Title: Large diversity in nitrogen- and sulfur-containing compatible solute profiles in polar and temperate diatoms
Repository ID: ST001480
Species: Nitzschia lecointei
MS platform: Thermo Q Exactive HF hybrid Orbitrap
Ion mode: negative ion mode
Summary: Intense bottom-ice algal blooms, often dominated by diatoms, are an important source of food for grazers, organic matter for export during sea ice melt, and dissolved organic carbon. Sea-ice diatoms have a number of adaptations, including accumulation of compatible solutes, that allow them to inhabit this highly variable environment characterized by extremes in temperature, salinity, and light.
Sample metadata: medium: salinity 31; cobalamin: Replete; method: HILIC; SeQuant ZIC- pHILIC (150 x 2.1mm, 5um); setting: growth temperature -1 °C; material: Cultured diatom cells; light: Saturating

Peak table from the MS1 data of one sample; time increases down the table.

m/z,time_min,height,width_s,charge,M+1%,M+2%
80.011,10.76,1.2e5,15,-,-,-
61.115,10.78,6.1e5,53,-,-,-
172.062,10.78,1.2e5,10,-,-,-
60.967,10.79,3.4e5,8,-,-,-
157.051,10.81,3.2e5,8,-,-,-
198.078,10.81,1.6e5,16,-,-,-
114.019,10.81,1.6e5,17,-,-,-
141.001,10.81,1.6e5,50,-,-,-
91.021,10.81,1.5e5,111,-,-,-
262.994,10.82,2.2e5,8,-,-,-
304.145,10.82,2.1e5,14,-,-,-
78.918,10.82,1.1e5,21,-,-,-
311.902,10.84,1.5e5,15,-,-,-
80.916,10.84,1.0e5,14,-,-,-
262.123,10.85,1.2e5,10,-,-,-
154.061,10.87,5.5e5,18,-,-,-
61.027,10.87,3.1e5,19,-,-,-
134.972,10.87,1.7e5,29,-,-,-
113.023,10.87,1.7e5,42,-,-,-
150.937,10.87,1.4e5,15,-,-,-
194.940,10.88,4.8e5,27,-,-,-
171.012,10.88,2.6e5,43,-,-,-
215.033,10.90,2.4e5,28,-,-,-
179.056,10.90,1.7e5,40,-,-,-
143.034,10.90,1.1e5,16,-,-,-
156.954,10.91,1.5e5,27,-,-,-
235.954,10.93,1.9e5,43,-,-,-
112.998,10.93,1.4e5,19,-,-,-
210.059,10.95,1.8e5,111,-,-,-
115.003,10.95,1.1e5,7,-,-,-
89.023,10.96,2.5e5,34,-,-,-
61.010,10.96,1.6e5,7,-,-,-
234.932,10.96,1.6e5,25,-,-,-
97.040,10.96,1.1e5,6,-,-,-
177.041,10.98,3.0e5,14,-,-,-
122.035,10.98,2.2e5,9,-,-,-
222.915,10.98,1.6e5,17,-,-,-
124.051,10.99,2.6e5,23,-,-,-
188.939,10.99,1.9e5,13,-,-,-
87.044,10.99,1.1e5,9,-,-,-
